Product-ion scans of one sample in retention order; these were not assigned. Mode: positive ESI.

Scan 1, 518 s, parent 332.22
mz 288.210 intensity 1000
mz 314.100 intensity 997
mz 286.184 intensity 266
mz 315.094 intensity 227
mz 274.232 intensity 123
mz 190.121 intensity 94
mz 296.096 intensity 87
mz 270.271 intensity 69
mz 287.076 intensity 65
mz 289.078 intensity 64
mz 204.220 intensity 60
mz 304.156 intensity 60
mz 228.179 intensity 54
mz 245.183 intensity 53
mz 272.160 intensity 50
mz 268.146 intensity 50
mz 258.157 intensity 46
mz 202.015 intensity 43

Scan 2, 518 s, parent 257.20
mz 156.033 intensity 1000
mz 198.082 intensity 706
mz 239.062 intensity 561
mz 83.898 intensity 110
mz 213.075 intensity 91
mz 240.087 intensity 87
mz 197.061 intensity 72
mz 229.087 intensity 56
mz 144.016 intensity 53
mz 113.974 intensity 48
mz 211.188 intensity 47
mz 212.031 intensity 47
mz 180.205 intensity 41

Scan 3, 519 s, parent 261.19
mz 156.073 intensity 1000
mz 157.126 intensity 598
mz 218.070 intensity 329
mz 219.129 intensity 276
mz 243.048 intensity 55

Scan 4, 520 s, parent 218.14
mz 174.092 intensity 1000
mz 156.112 intensity 956
mz 200.029 intensity 140
mz 168.092 intensity 69
mz 175.962 intensity 49
mz 172.126 intensity 35

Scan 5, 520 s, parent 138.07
mz 95.876 intensity 1000
mz 119.904 intensity 553
mz 110.003 intensity 415
mz 96.908 intensity 186
mz 121.033 intensity 179
mz 95.074 intensity 170
mz 72.102 intensity 98
mz 81.958 intensity 94
mz 68.986 intensity 82
mz 83.980 intensity 48
mz 111.125 intensity 44
mz 82.999 intensity 32
mz 107.952 intensity 30

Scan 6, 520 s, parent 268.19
mz 250.075 intensity 1000
mz 251.087 intensity 185
mz 222.024 intensity 155
mz 208.100 intensity 109
mz 232.085 intensity 88
mz 240.113 intensity 71
mz 233.138 intensity 56
mz 224.117 intensity 52
mz 206.101 intensity 40
mz 204.254 intensity 35
mz 236.092 intensity 34
mz 223.047 intensity 32
mz 193.931 intensity 31

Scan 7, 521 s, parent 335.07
mz 317.078 intensity 1000
mz 316.212 intensity 151
mz 289.041 intensity 68
mz 291.072 intensity 66
mz 318.107 intensity 48
mz 273.064 intensity 48
mz 244.979 intensity 43
mz 299.154 intensity 35
mz 290.168 intensity 33
mz 288.143 intensity 32

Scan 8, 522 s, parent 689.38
mz 671.190 intensity 1000
mz 653.077 intensity 217
mz 672.135 intensity 167
mz 645.158 intensity 150
mz 670.270 intensity 131
mz 607.082 intensity 118
mz 628.239 intensity 101
mz 657.353 intensity 95
mz 609.318 intensity 91
mz 625.166 intensity 65
mz 646.368 intensity 60
mz 654.111 intensity 60
mz 627.123 intensity 59
mz 618.133 intensity 50
mz 679.767 intensity 46
mz 641.351 intensity 38
mz 598.374 intensity 38
mz 607.585 intensity 38

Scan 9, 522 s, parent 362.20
mz 344.141 intensity 1000
mz 345.082 intensity 257
mz 343.088 intensity 220
mz 318.160 intensity 169
mz 316.259 intensity 168
mz 326.253 intensity 151
mz 302.114 intensity 145
mz 327.041 intensity 112
mz 317.160 intensity 103
mz 300.057 intensity 83
mz 238.099 intensity 65
mz 334.098 intensity 51
mz 330.151 intensity 49
mz 215.127 intensity 47
mz 220.151 intensity 47
mz 284.122 intensity 44
mz 301.210 intensity 44
mz 303.119 intensity 42

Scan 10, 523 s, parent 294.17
mz 252.104 intensity 1000
mz 276.104 intensity 787
mz 118.913 intensity 215
mz 250.182 intensity 158
mz 248.107 intensity 133
mz 117.011 intensity 111
mz 275.180 intensity 96
mz 234.173 intensity 91
mz 208.088 intensity 60
mz 115.979 intensity 60
mz 277.068 intensity 51
mz 134.125 intensity 50
mz 161.010 intensity 49
mz 258.116 intensity 44
mz 262.185 intensity 41

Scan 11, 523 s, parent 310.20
mz 292.149 intensity 1000
mz 250.127 intensity 202
mz 264.034 intensity 199
mz 266.072 intensity 179
mz 274.135 intensity 118
mz 293.155 intensity 85
mz 268.092 intensity 71
mz 291.212 intensity 61
mz 248.201 intensity 58
mz 265.046 intensity 46
mz 282.113 intensity 38
mz 277.946 intensity 34
mz 282.986 intensity 33
mz 235.080 intensity 32
mz 251.143 intensity 32

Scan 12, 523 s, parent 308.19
mz 290.080 intensity 1000
mz 248.154 intensity 332
mz 291.069 intensity 163
mz 289.173 intensity 121
mz 264.145 intensity 108
mz 272.037 intensity 89
mz 262.118 intensity 83
mz 280.216 intensity 69
mz 276.222 intensity 61
mz 246.089 intensity 46
mz 263.161 intensity 34
mz 244.133 intensity 33

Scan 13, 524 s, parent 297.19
mz 236.176 intensity 1000
mz 237.131 intensity 812
mz 279.068 intensity 158
mz 278.141 intensity 69
mz 280.066 intensity 42
mz 297.189 intensity 36
mz 251.094 intensity 36

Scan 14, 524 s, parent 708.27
mz 690.176 intensity 1000
mz 664.283 intensity 319
mz 691.005 intensity 237
mz 646.221 intensity 159
mz 672.139 intensity 138
mz 689.585 intensity 122
mz 698.769 intensity 100
mz 647.421 intensity 91
mz 673.098 intensity 87
mz 699.278 intensity 79
mz 606.724 intensity 72
mz 619.586 intensity 71
mz 628.106 intensity 64
mz 695.657 intensity 56
mz 648.383 intensity 54
mz 666.715 intensity 50
mz 528.225 intensity 48
mz 661.945 intensity 48

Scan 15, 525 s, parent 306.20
mz 288.143 intensity 1000
mz 306.198 intensity 448
mz 262.123 intensity 317
mz 289.105 intensity 209
mz 260.168 intensity 203
mz 232.224 intensity 179
mz 246.229 intensity 97
mz 287.050 intensity 95
mz 261.070 intensity 71
mz 189.053 intensity 70
mz 244.262 intensity 64
mz 270.150 intensity 64
mz 176.064 intensity 64
mz 278.100 intensity 53
mz 218.146 intensity 53
mz 264.093 intensity 47
mz 220.066 intensity 47
mz 274.182 intensity 44

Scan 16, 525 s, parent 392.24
mz 334.228 intensity 1000
mz 374.191 intensity 355
mz 348.158 intensity 106
mz 375.168 intensity 66
mz 346.235 intensity 59
mz 332.213 intensity 56
mz 356.115 intensity 47
mz 330.220 intensity 44

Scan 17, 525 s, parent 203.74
mz 185.986 intensity 1000
mz 125.999 intensity 318
mz 184.952 intensity 316
mz 174.951 intensity 216
mz 176.059 intensity 209
mz 187.111 intensity 162
mz 168.008 intensity 160
mz 160.060 intensity 101
mz 174.091 intensity 99
mz 158.943 intensity 93
mz 162.051 intensity 91
mz 157.180 intensity 84
mz 158.088 intensity 74
mz 147.944 intensity 73
mz 129.974 intensity 70
mz 188.190 intensity 56
mz 163.067 intensity 55
mz 161.146 intensity 51

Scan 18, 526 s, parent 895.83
mz 877.116 intensity 1000
mz 858.980 intensity 386
mz 832.800 intensity 152
mz 867.097 intensity 125
mz 863.322 intensity 103
mz 851.299 intensity 100
mz 815.346 intensity 97
mz 878.001 intensity 96
mz 886.153 intensity 92
mz 859.610 intensity 88
mz 666.186 intensity 78
mz 500.000 intensity 71
mz 518.256 intensity 70
mz 770.662 intensity 69
mz 840.840 intensity 69
mz 483.862 intensity 66
mz 864.649 intensity 65
mz 797.116 intensity 65

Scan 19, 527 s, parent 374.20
mz 356.206 intensity 1000
mz 357.130 intensity 428
mz 330.153 intensity 323
mz 355.190 intensity 212
mz 328.162 intensity 155
mz 329.158 intensity 122
mz 312.211 intensity 122
mz 338.997 intensity 118
mz 314.154 intensity 106
mz 338.086 intensity 98
mz 346.230 intensity 87
mz 342.212 intensity 87
mz 313.028 intensity 80
mz 316.161 intensity 68
mz 331.227 intensity 59
mz 294.257 intensity 51
mz 288.213 intensity 44
mz 344.321 intensity 43

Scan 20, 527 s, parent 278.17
mz 260.109 intensity 1000
mz 278.173 intensity 462
mz 232.235 intensity 147
mz 250.128 intensity 143
mz 261.052 intensity 142
mz 234.186 intensity 130
mz 164.176 intensity 116
mz 176.128 intensity 101
mz 174.123 intensity 91
mz 236.042 intensity 84
mz 248.162 intensity 81
mz 242.180 intensity 74
mz 218.219 intensity 67
mz 220.213 intensity 67
mz 222.043 intensity 57
mz 246.037 intensity 54
mz 216.236 intensity 54
mz 219.192 intensity 52

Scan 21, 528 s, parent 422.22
mz 404.110 intensity 1000
mz 386.173 intensity 407
mz 405.063 intensity 215
mz 368.115 intensity 203
mz 376.158 intensity 193
mz 192.111 intensity 145
mz 378.191 intensity 124
mz 358.009 intensity 62
mz 216.187 intensity 51
mz 387.216 intensity 48
mz 360.135 intensity 46
mz 390.283 intensity 43
mz 340.125 intensity 43
mz 377.145 intensity 42
mz 361.063 intensity 41
mz 362.151 intensity 39
mz 342.195 intensity 32
mz 322.077 intensity 30

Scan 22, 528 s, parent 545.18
mz 527.162 intensity 1000
mz 528.091 intensity 395
mz 526.144 intensity 373
mz 501.337 intensity 191
mz 500.185 intensity 185
mz 508.996 intensity 177
mz 483.274 intensity 107
mz 535.356 intensity 79
mz 499.025 intensity 78
mz 502.040 intensity 78
mz 485.997 intensity 74
mz 513.262 intensity 71
mz 484.206 intensity 68
mz 508.210 intensity 64
mz 482.213 intensity 61
mz 510.132 intensity 59
mz 481.150 intensity 49
mz 368.676 intensity 46

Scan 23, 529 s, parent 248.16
mz 230.061 intensity 1000
mz 202.054 intensity 73
mz 231.061 intensity 71
mz 216.054 intensity 58
mz 188.099 intensity 53
mz 204.037 intensity 51
mz 220.054 intensity 49
mz 206.085 intensity 39
mz 205.028 intensity 36
mz 178.087 intensity 35
mz 176.112 intensity 32
mz 202.969 intensity 31

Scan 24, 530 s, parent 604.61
mz 586.188 intensity 1000
mz 587.155 intensity 763
mz 560.152 intensity 250
mz 569.010 intensity 227
mz 568.104 intensity 172
mz 595.230 intensity 88
mz 577.436 intensity 82
mz 572.090 intensity 76
mz 559.206 intensity 75
mz 543.187 intensity 75
mz 560.964 intensity 75
mz 551.180 intensity 62
mz 542.319 intensity 61
mz 544.249 intensity 59
mz 561.482 intensity 57
mz 587.969 intensity 56
mz 588.532 intensity 48
mz 573.119 intensity 43

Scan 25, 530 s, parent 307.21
mz 289.066 intensity 1000
mz 189.082 intensity 920
mz 288.164 intensity 363
mz 190.164 intensity 261
mz 171.034 intensity 249
mz 290.122 intensity 232
mz 99.941 intensity 221
mz 263.102 intensity 202
mz 207.075 intensity 192
mz 261.134 intensity 171
mz 248.086 intensity 146
mz 147.030 intensity 146
mz 246.162 intensity 133
mz 247.142 intensity 107
mz 262.075 intensity 94
mz 126.005 intensity 92
mz 118.873 intensity 80
mz 208.105 intensity 72

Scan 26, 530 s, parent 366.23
mz 348.116 intensity 1000
mz 349.171 intensity 241
mz 320.172 intensity 157
mz 274.153 intensity 138
mz 330.087 intensity 122
mz 322.166 intensity 99
mz 321.179 intensity 87
mz 304.261 intensity 81
mz 347.294 intensity 66
mz 236.068 intensity 63
mz 306.216 intensity 57
mz 307.018 intensity 55
mz 278.194 intensity 51
mz 303.172 intensity 50
mz 334.190 intensity 47
mz 302.126 intensity 42
mz 178.055 intensity 41
mz 230.231 intensity 36

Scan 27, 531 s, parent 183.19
mz 101.013 intensity 1000
mz 165.015 intensity 451
mz 73.888 intensity 102
mz 141.840 intensity 84
mz 166.009 intensity 45
mz 122.856 intensity 42
mz 136.897 intensity 38
mz 155.008 intensity 32

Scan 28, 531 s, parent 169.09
mz 138.978 intensity 1000
mz 150.996 intensity 721
mz 110.919 intensity 517
mz 122.950 intensity 389
mz 96.967 intensity 358
mz 108.897 intensity 180
mz 126.962 intensity 120
mz 141.006 intensity 95
mz 125.023 intensity 64
mz 94.979 intensity 32

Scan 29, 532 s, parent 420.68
mz 402.236 intensity 1000
mz 403.144 intensity 718
mz 376.081 intensity 232
mz 384.196 intensity 136
mz 385.025 intensity 127
mz 374.174 intensity 122
mz 377.209 intensity 122
mz 375.151 intensity 118
mz 358.238 intensity 99
mz 359.184 intensity 85
mz 361.294 intensity 63
mz 389.117 intensity 62
mz 404.162 intensity 61
mz 360.217 intensity 55
mz 388.177 intensity 54
mz 411.217 intensity 51
mz 393.101 intensity 50
mz 332.182 intensity 48

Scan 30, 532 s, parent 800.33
mz 782.131 intensity 1000
mz 738.278 intensity 196
mz 764.203 intensity 183
mz 756.280 intensity 171
mz 782.993 intensity 104
mz 459.260 intensity 79
mz 720.183 intensity 64
mz 392.114 intensity 62
mz 746.660 intensity 59
mz 701.092 intensity 58
mz 772.599 intensity 53
mz 764.807 intensity 49
mz 607.333 intensity 49
mz 744.818 intensity 43
mz 602.720 intensity 42
mz 725.641 intensity 42
mz 598.199 intensity 39
mz 725.029 intensity 38

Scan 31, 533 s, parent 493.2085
mz 247.048 intensity 1000
mz 475.083 intensity 491
mz 229.132 intensity 279
mz 476.070 intensity 115
mz 449.225 intensity 96
mz 457.069 intensity 69
mz 447.162 intensity 59
mz 431.174 intensity 46

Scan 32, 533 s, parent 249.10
mz 231.044 intensity 1000
mz 230.070 intensity 185
mz 229.020 intensity 40

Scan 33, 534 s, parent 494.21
mz 476.130 intensity 1000
mz 247.131 intensity 241
mz 477.066 intensity 229
mz 450.249 intensity 211
mz 248.073 intensity 206
mz 458.166 intensity 197
mz 432.263 intensity 117
mz 448.174 intensity 98
mz 462.172 intensity 78
mz 229.101 intensity 76
mz 459.080 intensity 68
mz 230.067 intensity 51
mz 475.246 intensity 47
mz 420.216 intensity 46
mz 433.060 intensity 40
mz 412.119 intensity 37
mz 396.241 intensity 35
mz 467.076 intensity 35

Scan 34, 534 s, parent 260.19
mz 156.035 intensity 1000
mz 218.083 intensity 413
mz 242.083 intensity 180
mz 242.976 intensity 67
mz 214.091 intensity 47
mz 232.053 intensity 40
mz 125.040 intensity 31

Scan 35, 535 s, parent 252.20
mz 234.143 intensity 1000
mz 235.076 intensity 177
mz 206.135 intensity 109
mz 192.141 intensity 100
mz 208.084 intensity 87
mz 217.185 intensity 71
mz 189.068 intensity 54
mz 175.152 intensity 51
mz 207.184 intensity 50
mz 216.081 intensity 45
mz 224.042 intensity 44
mz 193.177 intensity 38
mz 205.073 intensity 37
mz 199.207 intensity 36
mz 178.163 intensity 35
mz 164.140 intensity 31
mz 210.150 intensity 31

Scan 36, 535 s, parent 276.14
mz 258.060 intensity 1000
mz 230.147 intensity 226
mz 232.176 intensity 150
mz 216.141 intensity 138
mz 136.052 intensity 109
mz 162.103 intensity 98
mz 234.155 intensity 94
mz 248.079 intensity 87
mz 176.214 intensity 85
mz 204.096 intensity 80
mz 174.150 intensity 74
mz 231.077 intensity 68
mz 220.203 intensity 66
mz 233.088 intensity 64
mz 257.237 intensity 64
mz 177.164 intensity 63
mz 214.083 intensity 62
mz 217.081 intensity 57

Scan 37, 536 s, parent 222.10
mz 204.073 intensity 1000
mz 148.029 intensity 893
mz 129.961 intensity 315
mz 87.926 intensity 189
mz 115.995 intensity 176
mz 203.148 intensity 124
mz 179.994 intensity 119
mz 98.084 intensity 99
mz 162.071 intensity 88
mz 143.992 intensity 82
mz 102.142 intensity 65
mz 176.048 intensity 64
mz 204.986 intensity 57
mz 194.095 intensity 53
mz 146.888 intensity 41
mz 189.991 intensity 37
mz 178.005 intensity 37
mz 72.954 intensity 33

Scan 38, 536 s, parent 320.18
mz 302.115 intensity 1000
mz 320.178 intensity 575
mz 274.094 intensity 177
mz 276.160 intensity 151
mz 303.120 intensity 141
mz 260.187 intensity 121
mz 284.131 intensity 102
mz 288.079 intensity 81
mz 292.076 intensity 68
mz 258.151 intensity 59
mz 285.110 intensity 52
mz 256.182 intensity 51
mz 278.195 intensity 46
mz 234.295 intensity 44
mz 176.087 intensity 38
mz 230.102 intensity 37
mz 310.715 intensity 36
mz 202.148 intensity 36

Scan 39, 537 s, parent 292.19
mz 274.074 intensity 1000
mz 257.120 intensity 389
mz 292.188 intensity 255
mz 229.109 intensity 189
mz 275.020 intensity 187
mz 246.081 intensity 158
mz 248.171 intensity 151
mz 256.079 intensity 147
mz 247.153 intensity 82
mz 260.137 intensity 77
mz 230.206 intensity 75
mz 264.079 intensity 69
mz 204.057 intensity 59
mz 239.122 intensity 59
mz 215.111 intensity 56
mz 173.043 intensity 56
mz 201.112 intensity 53
mz 232.241 intensity 53

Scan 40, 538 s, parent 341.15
mz 296.022 intensity 1000
mz 323.030 intensity 594
mz 99.941 intensity 309
mz 324.122 intensity 154
mz 322.250 intensity 154
mz 297.098 intensity 147
mz 295.059 intensity 130
mz 305.006 intensity 117
mz 280.288 intensity 60
mz 166.067 intensity 48
mz 279.133 intensity 48
mz 281.159 intensity 45
mz 277.011 intensity 42
mz 297.989 intensity 38
mz 251.186 intensity 36
mz 309.002 intensity 33
mz 313.159 intensity 32

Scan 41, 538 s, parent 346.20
mz 328.171 intensity 1000
mz 329.114 intensity 314
mz 300.196 intensity 287
mz 302.188 intensity 204
mz 284.300 intensity 137
mz 310.161 intensity 129
mz 272.059 intensity 118
mz 216.074 intensity 100
mz 301.070 intensity 93
mz 286.184 intensity 91
mz 248.117 intensity 77
mz 318.178 intensity 76
mz 311.127 intensity 62
mz 274.122 intensity 58
mz 282.157 intensity 57
mz 260.114 intensity 57
mz 246.150 intensity 57
mz 242.261 intensity 55

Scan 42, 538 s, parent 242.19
mz 224.183 intensity 1000
mz 182.084 intensity 152
mz 198.076 intensity 65
mz 225.101 intensity 44
mz 172.127 intensity 37
mz 200.060 intensity 36
mz 233.267 intensity 34

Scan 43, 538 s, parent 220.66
mz 203.078 intensity 1000
mz 202.081 intensity 985
mz 174.037 intensity 403
mz 193.117 intensity 270
mz 163.075 intensity 183
mz 177.125 intensity 169
mz 178.025 intensity 162
mz 176.033 intensity 145
mz 192.005 intensity 125
mz 204.110 intensity 116
mz 175.000 intensity 108
mz 179.104 intensity 102
mz 161.964 intensity 88
mz 159.948 intensity 77
mz 191.109 intensity 72
mz 165.127 intensity 58
mz 161.097 intensity 58
mz 190.054 intensity 51

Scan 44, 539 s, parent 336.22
mz 318.160 intensity 1000
mz 300.222 intensity 180
mz 290.111 intensity 175
mz 319.238 intensity 114
mz 272.151 intensity 109
mz 292.105 intensity 99
mz 246.156 intensity 46
mz 274.114 intensity 43
mz 318.707 intensity 43
mz 276.190 intensity 38
mz 222.108 intensity 30

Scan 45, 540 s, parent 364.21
mz 346.137 intensity 1000
mz 347.072 intensity 280
mz 345.126 intensity 223
mz 306.137 intensity 146
mz 320.180 intensity 139
mz 319.213 intensity 128
mz 318.269 intensity 110
mz 328.176 intensity 97
mz 332.112 intensity 86
mz 304.091 intensity 73
mz 302.146 intensity 63
mz 247.033 intensity 60
mz 218.078 intensity 53
mz 336.036 intensity 47
mz 183.029 intensity 47
mz 205.039 intensity 42
mz 290.173 intensity 40
mz 229.197 intensity 39

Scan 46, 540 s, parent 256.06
mz 238.120 intensity 1000
mz 237.089 intensity 473
mz 128.147 intensity 399
mz 86.005 intensity 213
mz 210.063 intensity 162
mz 228.085 intensity 149
mz 238.939 intensity 138
mz 214.096 intensity 121
mz 162.094 intensity 120
mz 181.985 intensity 109
mz 182.926 intensity 105
mz 196.058 intensity 105
mz 211.996 intensity 104
mz 211.010 intensity 97
mz 209.121 intensity 96
mz 104.973 intensity 91
mz 220.139 intensity 82
mz 197.219 intensity 80

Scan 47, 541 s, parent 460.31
mz 415.141 intensity 1000
mz 442.154 intensity 553
mz 443.091 intensity 272
mz 416.154 intensity 89
mz 424.998 intensity 86
mz 424.147 intensity 78
mz 417.319 intensity 54
mz 398.195 intensity 50
mz 428.268 intensity 47
mz 380.140 intensity 44
mz 397.027 intensity 39
mz 441.145 intensity 34
mz 400.057 intensity 33
mz 399.195 intensity 32
mz 414.235 intensity 31

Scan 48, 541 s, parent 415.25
mz 397.123 intensity 1000
mz 398.150 intensity 310
mz 132.996 intensity 255
mz 371.266 intensity 246
mz 176.960 intensity 176
mz 327.173 intensity 138
mz 379.110 intensity 122
mz 370.193 intensity 113
mz 369.151 intensity 103
mz 309.284 intensity 94
mz 265.062 intensity 92
mz 372.301 intensity 89
mz 221.016 intensity 85
mz 383.126 intensity 82
mz 380.014 intensity 81
mz 353.185 intensity 81
mz 387.152 intensity 61
mz 405.864 intensity 55

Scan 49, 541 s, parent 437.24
mz 419.053 intensity 1000
mz 420.125 intensity 402
mz 393.219 intensity 228
mz 391.095 intensity 122
mz 375.183 intensity 120
mz 401.089 intensity 114
mz 392.142 intensity 109
mz 418.213 intensity 105
mz 406.200 intensity 80
mz 394.231 intensity 77
mz 404.983 intensity 66
mz 402.198 intensity 65
mz 376.121 intensity 60
mz 356.108 intensity 48
mz 377.347 intensity 46
mz 407.158 intensity 44
mz 373.064 intensity 42
mz 363.258 intensity 39

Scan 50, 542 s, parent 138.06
mz 95.938 intensity 1000
mz 110.065 intensity 442
mz 96.882 intensity 314
mz 120.026 intensity 244
mz 120.989 intensity 149
mz 57.951 intensity 54
mz 80.998 intensity 42
mz 57.052 intensity 34
mz 69.947 intensity 31
mz 111.015 intensity 31

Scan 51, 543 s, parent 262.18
mz 244.181 intensity 1000
mz 216.086 intensity 361
mz 245.098 intensity 144
mz 220.033 intensity 143
mz 234.105 intensity 108
mz 218.058 intensity 88
mz 202.132 intensity 83
mz 219.093 intensity 76
mz 174.185 intensity 70
mz 247.161 intensity 69
mz 217.096 intensity 67
mz 230.017 intensity 57
mz 193.149 intensity 49
mz 192.167 intensity 47
mz 206.154 intensity 46
mz 201.250 intensity 44
mz 203.110 intensity 44
mz 190.162 intensity 42

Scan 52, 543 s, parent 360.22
mz 342.183 intensity 1000
mz 343.061 intensity 357
mz 316.217 intensity 254
mz 314.178 intensity 252
mz 324.100 intensity 156
mz 216.184 intensity 106
mz 298.184 intensity 96
mz 300.197 intensity 94
mz 315.118 intensity 92
mz 317.168 intensity 91
mz 286.157 intensity 90
mz 341.305 intensity 85
mz 332.083 intensity 72
mz 328.143 intensity 64
mz 299.204 intensity 61
mz 325.042 intensity 60
mz 301.200 intensity 45
mz 188.105 intensity 40

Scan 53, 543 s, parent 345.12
mz 327.077 intensity 1000
mz 326.236 intensity 361
mz 328.273 intensity 230
mz 301.114 intensity 168
mz 299.093 intensity 167
mz 300.193 intensity 149
mz 285.135 intensity 101
mz 309.201 intensity 97
mz 317.133 intensity 88
mz 257.195 intensity 77
mz 283.133 intensity 76
mz 188.983 intensity 68
mz 284.190 intensity 60
mz 298.165 intensity 57
mz 288.029 intensity 56
mz 286.112 intensity 55
mz 308.164 intensity 54
mz 214.178 intensity 52

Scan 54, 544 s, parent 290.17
mz 272.168 intensity 1000
mz 216.106 intensity 295
mz 273.116 intensity 130
mz 244.083 intensity 78
mz 246.074 intensity 71
mz 262.134 intensity 44
mz 248.094 intensity 39
mz 230.078 intensity 36

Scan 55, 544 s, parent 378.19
mz 360.169 intensity 1000
mz 361.133 intensity 240
mz 378.194 intensity 164
mz 334.170 intensity 123
mz 332.166 intensity 91
mz 359.184 intensity 83
mz 316.118 intensity 60
mz 342.257 intensity 50
mz 290.259 intensity 39

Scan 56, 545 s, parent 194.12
mz 175.994 intensity 1000
mz 148.013 intensity 377
mz 166.006 intensity 108

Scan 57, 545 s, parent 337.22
mz 319.154 intensity 1000
mz 301.153 intensity 191
mz 320.062 intensity 178
mz 293.162 intensity 118
mz 291.157 intensity 113
mz 305.183 intensity 70
mz 273.202 intensity 55
mz 263.173 intensity 50
mz 275.183 intensity 42
mz 318.255 intensity 38
mz 309.084 intensity 38
mz 222.079 intensity 37
mz 259.175 intensity 32
mz 277.130 intensity 32

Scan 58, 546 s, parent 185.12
mz 166.989 intensity 1000
mz 127.018 intensity 462
mz 142.940 intensity 146
mz 154.978 intensity 143
mz 157.085 intensity 142
mz 139.045 intensity 120
mz 168.013 intensity 80
mz 143.944 intensity 79
mz 149.024 intensity 69
mz 110.986 intensity 64
mz 156.007 intensity 56
mz 128.895 intensity 45
mz 140.918 intensity 45
mz 125.167 intensity 43
mz 126.085 intensity 37
mz 139.875 intensity 35
mz 149.860 intensity 31

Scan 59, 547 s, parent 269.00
mz 250.178 intensity 1000
mz 251.072 intensity 950
mz 140.956 intensity 690
mz 223.057 intensity 251
mz 222.064 intensity 215
mz 208.076 intensity 155
mz 241.166 intensity 143
mz 123.056 intensity 140
mz 224.015 intensity 122
mz 233.106 intensity 122
mz 252.049 intensity 119
mz 225.036 intensity 104
mz 194.060 intensity 90
mz 253.192 intensity 90
mz 237.202 intensity 90
mz 209.071 intensity 86
mz 226.993 intensity 65
mz 181.106 intensity 65

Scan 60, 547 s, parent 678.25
mz 660.268 intensity 1000
mz 659.291 intensity 414
mz 633.214 intensity 208
mz 634.159 intensity 206
mz 616.306 intensity 198
mz 642.189 intensity 178
mz 661.159 intensity 145
mz 641.116 intensity 107
mz 615.271 intensity 91
mz 668.336 intensity 76
mz 646.267 intensity 68
mz 559.510 intensity 59
mz 635.095 intensity 59
mz 632.302 intensity 51
mz 605.287 intensity 48
mz 650.186 intensity 47
mz 669.396 intensity 46
mz 645.236 intensity 45

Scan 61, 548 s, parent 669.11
mz 651.147 intensity 1000
mz 650.250 intensity 565
mz 625.201 intensity 179
mz 632.977 intensity 174
mz 624.267 intensity 160
mz 632.094 intensity 100
mz 607.285 intensity 93
mz 651.942 intensity 72
mz 637.015 intensity 59
mz 623.108 intensity 41
mz 622.474 intensity 40
mz 659.477 intensity 39
mz 596.061 intensity 39
mz 619.126 intensity 39
mz 634.008 intensity 36
mz 595.330 intensity 36
mz 448.254 intensity 33
mz 652.447 intensity 32

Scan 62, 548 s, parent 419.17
mz 401.181 intensity 1000
mz 402.110 intensity 265
mz 400.142 intensity 220
mz 375.163 intensity 161
mz 373.128 intensity 150
mz 383.111 intensity 119
mz 374.276 intensity 97
mz 357.320 intensity 94
mz 387.138 intensity 75
mz 391.190 intensity 63
mz 359.302 intensity 63
mz 384.109 intensity 60
mz 356.187 intensity 55
mz 358.181 intensity 46
mz 345.173 intensity 36
mz 410.003 intensity 35
mz 382.356 intensity 34
mz 355.004 intensity 33

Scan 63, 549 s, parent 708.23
mz 690.216 intensity 1000
mz 664.231 intensity 246
mz 672.193 intensity 211
mz 689.304 intensity 188
mz 646.198 intensity 156
mz 662.102 intensity 68
mz 690.983 intensity 57
mz 663.355 intensity 57
mz 658.006 intensity 54
mz 677.170 intensity 53
mz 676.517 intensity 52
mz 673.171 intensity 50
mz 628.168 intensity 49
mz 619.297 intensity 45
mz 680.108 intensity 41
mz 627.171 intensity 37
mz 647.393 intensity 36
mz 580.019 intensity 35

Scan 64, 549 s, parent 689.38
mz 671.177 intensity 1000
mz 672.277 intensity 390
mz 645.305 intensity 342
mz 653.265 intensity 153
mz 670.332 intensity 125
mz 646.217 intensity 83
mz 624.636 intensity 77
mz 609.199 intensity 77
mz 666.434 intensity 65
mz 654.023 intensity 65
mz 680.883 intensity 62
mz 601.273 intensity 58
mz 629.266 intensity 58
mz 607.310 intensity 52
mz 643.414 intensity 52
mz 627.240 intensity 50
mz 628.171 intensity 48
mz 589.450 intensity 45

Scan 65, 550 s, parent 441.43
mz 423.035 intensity 1000
mz 424.179 intensity 615
mz 412.332 intensity 163
mz 397.238 intensity 130
mz 411.244 intensity 121
mz 334.252 intensity 114
mz 405.149 intensity 112
mz 335.202 intensity 98
mz 276.150 intensity 93
mz 406.150 intensity 93
mz 395.147 intensity 87
mz 398.176 intensity 85
mz 396.186 intensity 84
mz 262.118 intensity 82
mz 277.178 intensity 72
mz 220.145 intensity 72
mz 380.261 intensity 66
mz 379.178 intensity 63

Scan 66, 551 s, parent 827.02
mz 809.142 intensity 1000
mz 808.214 intensity 977
mz 782.115 intensity 279
mz 773.147 intensity 256
mz 790.289 intensity 225
mz 783.143 intensity 148
mz 794.218 intensity 133
mz 810.015 intensity 120
mz 795.419 intensity 117
mz 772.294 intensity 113
mz 765.108 intensity 103
mz 627.143 intensity 96
mz 746.867 intensity 95
mz 764.370 intensity 91
mz 791.266 intensity 90
mz 707.134 intensity 89
mz 781.220 intensity 80
mz 755.183 intensity 73

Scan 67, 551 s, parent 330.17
mz 312.137 intensity 1000
mz 270.107 intensity 175
mz 313.102 intensity 86
mz 284.082 intensity 63
mz 294.220 intensity 58
mz 286.183 intensity 32

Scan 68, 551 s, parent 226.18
mz 208.047 intensity 1000
mz 180.089 intensity 257
mz 184.079 intensity 89
mz 163.110 intensity 85
mz 208.979 intensity 72
mz 166.045 intensity 71
mz 198.010 intensity 70
mz 190.125 intensity 57
mz 182.122 intensity 51
mz 163.913 intensity 37
mz 142.027 intensity 32

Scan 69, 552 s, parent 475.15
mz 457.181 intensity 1000
mz 456.284 intensity 782
mz 458.221 intensity 302
mz 430.177 intensity 257
mz 439.017 intensity 253
mz 431.229 intensity 169
mz 429.075 intensity 153
mz 438.129 intensity 120
mz 428.092 intensity 109
mz 413.111 intensity 105
mz 443.049 intensity 89
mz 342.977 intensity 86
mz 414.189 intensity 83
mz 465.785 intensity 77
mz 412.285 intensity 68
mz 386.223 intensity 51
mz 415.059 intensity 48
mz 442.162 intensity 44

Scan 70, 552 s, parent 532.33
mz 370.241 intensity 1000
mz 430.309 intensity 320
mz 514.196 intensity 304
mz 400.255 intensity 275
mz 371.272 intensity 197
mz 515.200 intensity 189
mz 431.354 intensity 91
mz 401.372 intensity 58
mz 472.252 intensity 49
mz 488.334 intensity 41
mz 414.270 intensity 39
mz 497.184 intensity 35
mz 489.303 intensity 35
mz 495.932 intensity 30
mz 471.175 intensity 30

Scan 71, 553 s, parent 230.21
mz 142.059 intensity 1000
mz 212.056 intensity 259
mz 213.116 intensity 55
mz 202.124 intensity 53
mz 187.943 intensity 41
mz 99.991 intensity 41
mz 198.062 intensity 31
mz 187.069 intensity 30

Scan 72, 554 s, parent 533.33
mz 370.278 intensity 1000
mz 371.332 intensity 591
mz 515.142 intensity 472
mz 430.243 intensity 347
mz 431.292 intensity 260
mz 400.276 intensity 221
mz 516.212 intensity 184
mz 401.385 intensity 179
mz 514.394 intensity 93
mz 372.358 intensity 92
mz 497.156 intensity 70
mz 489.239 intensity 67
mz 471.197 intensity 61
mz 498.290 intensity 52
mz 432.310 intensity 46
mz 473.286 intensity 45
mz 487.187 intensity 38
mz 501.065 intensity 32

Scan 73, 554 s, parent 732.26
mz 714.143 intensity 1000
mz 713.223 intensity 215
mz 670.318 intensity 156
mz 688.109 intensity 152
mz 687.502 intensity 145
mz 715.264 intensity 111
mz 722.918 intensity 111
mz 590.031 intensity 82
mz 697.171 intensity 79
mz 696.364 intensity 72
mz 678.539 intensity 65
mz 695.854 intensity 59
mz 660.639 intensity 57
mz 668.194 intensity 53
mz 689.194 intensity 51
mz 704.595 intensity 45
mz 702.633 intensity 43
mz 586.176 intensity 42

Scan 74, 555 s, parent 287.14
mz 270.089 intensity 1000
mz 269.067 intensity 685
mz 243.093 intensity 280
mz 241.055 intensity 154
mz 226.124 intensity 113
mz 227.089 intensity 98
mz 228.003 intensity 97
mz 242.135 intensity 92
mz 259.032 intensity 64
mz 268.146 intensity 63
mz 240.208 intensity 63
mz 251.228 intensity 58
mz 244.192 intensity 54
mz 245.141 intensity 52
mz 277.918 intensity 45
mz 258.163 intensity 41
mz 199.103 intensity 34
mz 215.084 intensity 31

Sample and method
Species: Ircinia campana
Acquired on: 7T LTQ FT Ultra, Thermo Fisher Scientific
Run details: treatment: exhalent seawater; method: reverse phase LC, positive ESI, FT-ICR; material: seawater dissolved organic matter extract; setting: near-shore hard bottom reef
Title: MetaboLights MTBLS281 - GNPS Sponge exhalent seawater contains a unique chemical profile of dissolved organic matter
